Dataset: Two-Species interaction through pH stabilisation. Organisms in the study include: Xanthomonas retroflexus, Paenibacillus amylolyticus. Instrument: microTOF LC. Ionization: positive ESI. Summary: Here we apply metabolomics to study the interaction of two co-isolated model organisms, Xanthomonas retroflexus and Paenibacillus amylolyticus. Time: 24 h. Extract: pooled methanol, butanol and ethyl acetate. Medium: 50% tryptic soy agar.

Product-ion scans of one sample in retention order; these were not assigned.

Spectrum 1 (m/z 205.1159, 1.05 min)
91.077 7
115.076 31
116.076 6
117.080 33
118.086 100
119.090 6
130.085 14
132.100 14
142.083 22
143.091 61
144.098 33
145.099 4
146.079 53
147.083 6
155.079 5
159.110 8
170.076 12
188.085 4

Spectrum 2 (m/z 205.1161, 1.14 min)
91.077 11
115.076 32
116.080 5
117.080 28
118.087 100
119.089 7
130.085 16
131.091 2
132.100 21
142.084 27
143.092 70
144.098 34
146.079 55
147.082 7
155.078 2
159.109 12
170.077 15
188.085 7

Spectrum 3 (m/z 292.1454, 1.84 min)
118.087 26
130.083 7
132.100 11
136.095 10
142.084 5
143.092 10
144.098 23
146.078 77
147.083 8
159.110 21
170.077 10
183.110 5
188.086 100
189.089 13
205.112 5

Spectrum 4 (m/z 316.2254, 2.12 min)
102.114 29
103.114 3
114.113 20
115.061 5
123.139 10
159.130 100
160.135 3
316.222 10

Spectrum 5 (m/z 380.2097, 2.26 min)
112.108 6
130.071 7
136.096 3
157.127 3
183.145 11
200.167 12
213.100 9
227.128 10
255.121 16
256.127 3
272.147 100
273.149 13
315.187 47
316.187 7
358.163 3
375.189 27
376.186 7
377.187 3

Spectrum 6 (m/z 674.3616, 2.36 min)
130.069 2
147.095 9
227.117 4
233.142 16
244.143 100
245.144 12
261.137 8
268.179 5
407.198 5
504.250 6

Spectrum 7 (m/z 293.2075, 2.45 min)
99.067 9
101.046 6
102.114 32
123.139 12
145.068 52
146.074 7
202.123 100
203.126 16
284.196 5

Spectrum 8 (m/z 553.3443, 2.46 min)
130.070 2
147.095 11
169.150 2
183.165 12
197.144 2
211.159 25
212.161 4
227.117 5
244.143 100
245.145 12
310.222 3
343.206 2

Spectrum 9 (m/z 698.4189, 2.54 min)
171.123 8
183.166 36
199.123 9
211.159 48
212.159 9
215.153 9
217.133 59
268.177 28
294.194 17
300.165 8
312.201 100
313.203 18
318.174 49
383.233 20
482.300 9
510.291 8
528.304 26
529.309 8

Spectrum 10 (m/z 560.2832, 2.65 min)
120.101 7
129.124 5
141.120 14
143.103 3
155.103 2
169.115 18
170.117 3
171.095 2
183.164 3
217.146 8
227.123 2
244.141 2
245.127 100
246.129 12
298.164 4
316.171 5
392.190 5
489.239 2

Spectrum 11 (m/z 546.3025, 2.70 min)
116.092 8
129.120 6
136.097 12
155.101 6
171.098 8
183.165 13
226.140 8
233.141 100
234.147 16
244.143 12
261.136 49
262.141 9
268.166 7
279.143 24
285.172 6
286.183 7
376.199 8

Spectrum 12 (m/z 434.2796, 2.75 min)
129.122 29
130.069 12
147.095 25
169.149 13
198.139 13
202.123 15
216.148 26
227.120 14
244.142 100
245.148 17
256.176 11
263.150 13
270.193 14
297.204 19
315.214 23
353.225 14
369.254 15
428.289 15

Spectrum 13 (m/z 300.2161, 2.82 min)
99.066 18
102.113 37
115.059 7
123.137 22
128.126 9
145.068 40
146.069 5
159.085 24
193.148 7
202.123 100
203.127 19
216.138 45
217.140 7
228.136 10
242.149 4

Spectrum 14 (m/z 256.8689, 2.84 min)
99.067 12
101.045 5
102.113 100
110.093 31
120.101 6
123.137 20
128.129 10
145.068 41
202.123 49
235.133 5

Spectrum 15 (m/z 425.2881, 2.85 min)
116.094 13
120.100 4
169.151 56
170.153 4
183.167 41
184.166 6
197.144 39
198.146 3
211.159 100
212.162 16
215.154 15
241.164 3
310.221 15
312.205 7

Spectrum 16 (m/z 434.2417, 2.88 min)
102.113 20
110.094 100
118.089 20
120.103 24
129.123 72
166.083 27
176.134 36
198.039 22
202.124 42
207.165 21
217.146 18
226.134 54
244.142 22
251.164 20
263.152 95
337.163 28
351.257 17
355.169 17

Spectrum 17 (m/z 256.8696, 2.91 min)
99.066 14
101.044 6
102.113 100
103.116 9
110.092 7
120.100 5
123.137 20
128.129 12
145.069 46
202.122 57
203.129 11
228.139 6

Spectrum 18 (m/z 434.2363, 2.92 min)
110.093 76
120.101 19
129.122 99
166.079 20
176.135 50
207.165 20
223.170 15
226.132 36
234.138 18
235.130 25
244.141 18
251.162 25
263.150 100
264.152 33
289.170 15
337.161 17
351.254 18
355.166 19

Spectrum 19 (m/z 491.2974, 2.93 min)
136.095 25
183.165 3
229.168 100
230.170 14
235.157 19
236.159 2
245.141 18
246.142 3
263.148 2

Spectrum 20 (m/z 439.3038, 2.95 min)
98.083 3
116.093 3
126.075 3
129.122 3
183.165 25
195.127 3
211.158 24
212.161 3
229.168 100
230.170 14
326.216 64
327.219 12

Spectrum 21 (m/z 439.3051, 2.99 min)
98.082 3
116.093 4
126.076 4
183.167 32
184.170 3
195.128 3
211.159 40
212.161 5
229.169 100
230.172 14
326.218 71
327.220 13

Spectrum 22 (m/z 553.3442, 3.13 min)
129.122 2
141.122 3
155.132 5
167.135 2
171.098 2
183.134 2
195.126 3
200.154 29
201.149 2
211.157 3
213.130 2
228.148 6
229.168 95
230.169 12
266.162 2
326.215 100
327.219 18
328.219 2

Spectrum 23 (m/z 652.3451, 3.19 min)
120.103 3
136.094 7
171.093 5
183.165 13
211.158 34
212.158 6
217.145 3
229.166 9
233.142 10
244.137 3
261.137 8
279.144 100
280.148 14
356.205 4
374.217 8
375.216 4
442.200 7
539.252 4

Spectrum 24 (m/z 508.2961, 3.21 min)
120.101 9
136.094 44
137.098 7
155.100 17
183.165 20
217.146 20
226.169 6
229.168 100
230.171 19
233.142 8
240.181 5
244.177 31
249.173 14
252.144 10
261.133 8
337.230 32
338.233 6
365.224 12

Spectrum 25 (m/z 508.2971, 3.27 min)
120.101 14
136.095 54
147.130 15
155.099 52
183.164 42
217.147 65
226.168 17
229.167 12
233.140 28
240.181 14
244.178 88
245.149 19
252.145 33
261.135 21
304.700 12
337.229 100
338.232 20
365.223 40

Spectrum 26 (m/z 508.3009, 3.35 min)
120.102 18
136.095 44
147.131 12
155.101 39
183.166 40
217.148 71
226.169 16
233.143 28
240.182 17
244.178 100
245.150 22
252.147 47
261.136 19
304.704 12
337.232 97
338.234 20
365.226 53
484.294 13

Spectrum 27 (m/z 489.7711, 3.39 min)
118.090 28
123.137 23
129.124 16
159.083 25
198.039 41
202.122 85
216.136 100
217.140 15
226.165 18
250.164 21
263.150 27
284.189 19
285.191 17
312.721 28
318.182 33
342.723 50
343.223 15
401.250 24

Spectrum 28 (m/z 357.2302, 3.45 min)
99.066 10
102.114 10
115.061 15
123.138 9
143.111 21
145.068 24
159.082 30
160.083 5
176.111 4
202.121 61
203.127 10
216.136 100
217.137 14
227.151 7
228.133 7
242.149 7
245.162 8
324.222 12

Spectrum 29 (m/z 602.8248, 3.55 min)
116.094 30
120.103 18
136.094 26
169.150 19
183.166 22
197.143 18
201.122 22
211.157 18
217.148 68
226.167 68
227.115 100
228.120 16
245.141 33
261.137 21
326.183 28
376.176 37
389.226 31
417.228 18

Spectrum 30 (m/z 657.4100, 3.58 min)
169.150 3
171.167 8
195.126 3
197.144 4
199.160 10
263.151 51
264.154 8
296.207 3
298.223 3
360.199 100
361.202 18
362.207 2

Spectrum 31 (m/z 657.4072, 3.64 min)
171.167 5
197.143 3
199.159 11
263.150 57
264.153 8
296.207 3
298.220 3
360.198 100
361.202 20
362.205 2
459.264 2

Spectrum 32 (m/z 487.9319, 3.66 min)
116.093 89
120.103 23
129.122 66
136.096 30
169.151 32
215.135 15
217.148 60
226.167 100
227.119 56
233.136 16
240.147 42
241.136 19
245.140 25
258.157 17
361.224 19
371.202 30
376.173 19
389.202 29

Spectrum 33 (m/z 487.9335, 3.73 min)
116.091 88
120.102 27
129.124 65
169.151 36
181.147 21
183.166 20
195.127 26
197.142 19
217.146 61
226.167 99
227.115 100
240.147 36
245.140 49
258.154 30
326.180 25
371.200 30
376.178 19
389.204 29

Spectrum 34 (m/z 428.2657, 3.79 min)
169.150 36
171.132 23
184.147 13
197.143 47
199.123 66
202.122 16
263.149 59
264.154 10
280.176 20
284.696 18
285.194 12
296.205 43
298.186 100
299.189 16
369.254 19
395.269 10
397.248 69
398.255 10

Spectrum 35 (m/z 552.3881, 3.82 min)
183.165 30
184.167 4
211.159 56
212.161 8
229.169 100
230.170 15
306.229 4
324.236 8
342.244 4
421.286 2
439.296 2

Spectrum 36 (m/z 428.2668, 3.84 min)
169.148 26
171.132 20
184.150 16
197.145 37
199.123 41
202.121 24
263.151 34
280.176 19
284.695 22
285.195 16
296.206 37
297.206 10
298.186 100
299.190 13
360.197 9
369.256 15
397.250 48
398.251 13

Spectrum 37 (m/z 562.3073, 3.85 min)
120.101 20
129.124 13
169.150 15
181.118 7
209.107 8
217.146 17
226.164 34
245.139 8
261.138 6
263.149 100
264.156 13
326.177 16
360.195 6
361.226 8
373.226 9
389.219 10
518.273 7
536.290 10

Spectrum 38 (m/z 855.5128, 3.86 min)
197.144 6
199.128 4
263.150 30
296.207 7
298.186 27
299.188 4
341.191 4
360.198 100
361.201 21
369.254 8
395.267 5
397.249 48
398.251 10
459.263 5
468.322 5
478.305 4
496.315 21
497.318 7

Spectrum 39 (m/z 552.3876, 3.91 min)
183.166 29
184.167 3
211.158 53
212.162 6
229.168 100
230.169 15
306.226 5
324.235 9
342.246 5
439.294 3

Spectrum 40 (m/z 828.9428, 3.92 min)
115.108 7
198.139 5
209.105 6
226.131 17
244.142 34
296.170 5
323.184 8
341.191 100
342.194 16
395.234 8
406.212 7
434.207 21
435.207 5
436.257 6
526.270 9
531.257 6
645.346 5
673.338 10

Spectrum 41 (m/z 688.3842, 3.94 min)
116.093 10
155.100 13
169.151 100
170.154 9
197.142 23
229.168 9
241.096 8
251.155 8
254.163 10
302.162 9
338.144 81
339.147 15
367.240 8
409.215 52
410.233 10
437.205 61
438.212 15
573.317 8

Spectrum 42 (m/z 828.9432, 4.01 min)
115.108 5
198.139 7
209.107 8
226.134 21
244.143 37
245.144 8
263.152 5
323.182 11
341.191 100
342.194 15
395.236 9
406.216 9
434.209 21
436.258 6
526.272 8
531.259 7
645.349 5
673.339 9

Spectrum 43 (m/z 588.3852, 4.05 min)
120.101 8
183.166 37
199.195 6
211.158 59
212.160 9
217.148 26
218.149 4
231.184 11
245.141 42
246.140 5
263.151 100
264.152 10
324.234 12
358.220 17
359.228 4
376.231 4
441.307 6
471.299 5

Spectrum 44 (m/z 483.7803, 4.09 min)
140.089 17
169.151 72
184.155 8
197.144 65
263.151 100
264.152 17
292.139 15
294.190 13
296.207 70
297.210 15
310.150 30
360.200 41
361.203 10
367.275 9
381.221 24
393.255 19
395.271 31
409.214 32

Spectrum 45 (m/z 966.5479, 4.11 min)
169.150 5
197.144 2
263.151 21
264.154 3
310.149 4
360.200 100
361.202 17
362.204 2
381.220 6
409.214 19
410.215 3
459.264 2
480.284 5
508.278 17
509.281 5
607.346 2

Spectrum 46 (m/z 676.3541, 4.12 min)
120.102 11
166.096 7
189.102 8
197.142 5
201.124 6
209.110 8
217.147 14
226.167 22
245.141 11
263.149 100
264.152 14
273.170 8
326.178 15
360.200 14
375.208 10
376.184 13
389.225 6
460.291 8

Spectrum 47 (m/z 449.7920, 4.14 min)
112.109 10
127.106 5
142.116 11
155.101 9
157.126 8
169.126 31
183.164 14
197.118 28
214.144 31
217.146 8
231.183 8
294.167 7
311.193 13
413.233 34
414.238 10
430.259 100
431.261 32
441.226 14

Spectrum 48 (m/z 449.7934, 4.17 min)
112.110 8
142.116 12
155.099 10
157.126 6
169.125 24
183.164 15
197.118 18
214.144 28
217.149 8
231.183 7
294.170 6
311.193 14
413.233 30
414.237 7
430.260 100
431.261 28
441.228 14
442.236 5

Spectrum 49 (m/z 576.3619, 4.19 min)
127.108 17
155.100 25
183.164 29
211.156 27
231.181 41
313.703 22
317.203 22
327.696 16
331.203 22
342.210 52
342.714 20
356.206 29
390.736 100
391.240 33
404.732 97
405.235 53
410.255 30
447.275 24

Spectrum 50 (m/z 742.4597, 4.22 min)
155.100 21
183.165 56
211.158 100
217.149 13
231.182 32
245.139 16
284.148 31
296.238 10
302.159 30
324.234 47
370.217 10
371.215 16
399.210 30
441.310 86
442.315 23
484.294 25
512.284 18
597.377 10

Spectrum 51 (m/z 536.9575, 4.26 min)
120.103 15
129.122 34
136.096 18
169.150 25
197.144 14
217.148 27
226.169 42
240.148 22
241.136 11
245.140 20
258.160 9
261.127 9
263.151 100
264.157 12
326.179 19
355.207 10
371.191 15
389.203 24

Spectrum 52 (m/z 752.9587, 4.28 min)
126.076 3
183.164 4
197.143 3
211.157 5
263.150 65
264.153 11
296.205 2
308.206 4
360.198 100
361.201 19
362.203 4
391.239 2
409.247 4
537.304 3
620.343 2
638.348 5
639.353 2
751.436 3

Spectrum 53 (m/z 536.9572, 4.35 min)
120.101 12
129.122 19
136.094 12
169.148 22
197.144 11
213.138 8
217.147 24
226.168 35
240.147 16
241.133 8
245.139 18
258.158 8
263.150 100
264.156 16
326.180 17
371.187 13
372.175 8
389.200 14

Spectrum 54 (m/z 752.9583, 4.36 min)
183.167 3
195.127 4
197.144 3
211.158 5
263.150 59
264.154 8
265.158 2
296.205 2
308.207 5
360.198 100
361.202 23
362.203 3
391.240 2
409.246 3
537.303 3
638.351 4
751.432 3

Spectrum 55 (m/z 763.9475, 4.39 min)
126.076 4
183.164 12
195.125 5
211.158 13
263.151 44
264.155 8
308.203 6
360.197 100
361.201 28
362.208 5
382.181 4
409.245 3
527.796 4
528.297 3
638.353 4
707.393 15
707.893 13
708.391 7

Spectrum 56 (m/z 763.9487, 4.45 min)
183.163 11
195.128 6
197.141 4
211.157 13
212.161 4
263.150 39
264.152 8
308.203 7
360.197 100
361.199 19
362.207 4
382.175 5
409.247 4
707.400 15
707.897 13
708.395 7

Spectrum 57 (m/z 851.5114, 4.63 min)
169.150 82
183.165 27
197.143 15
211.159 37
231.183 49
324.236 15
338.143 62
339.146 10
409.214 60
410.220 12
437.207 100
438.211 22
441.312 23
442.315 7
461.273 8
550.288 21
551.291 7
607.310 8

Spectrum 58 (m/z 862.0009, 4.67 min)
169.151 38
183.166 14
211.158 12
231.183 24
338.143 31
409.214 29
437.206 46
438.208 15
441.311 15
500.291 17
550.288 10
649.820 16
650.315 13
740.890 11
741.392 10
754.887 13
755.387 15
861.988 100

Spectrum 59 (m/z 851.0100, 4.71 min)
169.150 48
183.166 22
197.145 13
211.158 27
231.184 52
324.236 17
338.143 46
339.147 8
367.241 8
409.215 63
410.221 12
437.208 100
438.211 19
441.312 31
461.274 10
522.295 7
550.291 21
607.309 9

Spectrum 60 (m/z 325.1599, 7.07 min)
152.080 10
165.086 20
166.092 10
167.102 85
168.105 11
176.078 7
177.085 29
178.093 58
179.099 38
194.087 22
195.095 100
196.099 16
205.080 73
206.083 14
223.088 95
224.092 17
233.073 29
281.173 8
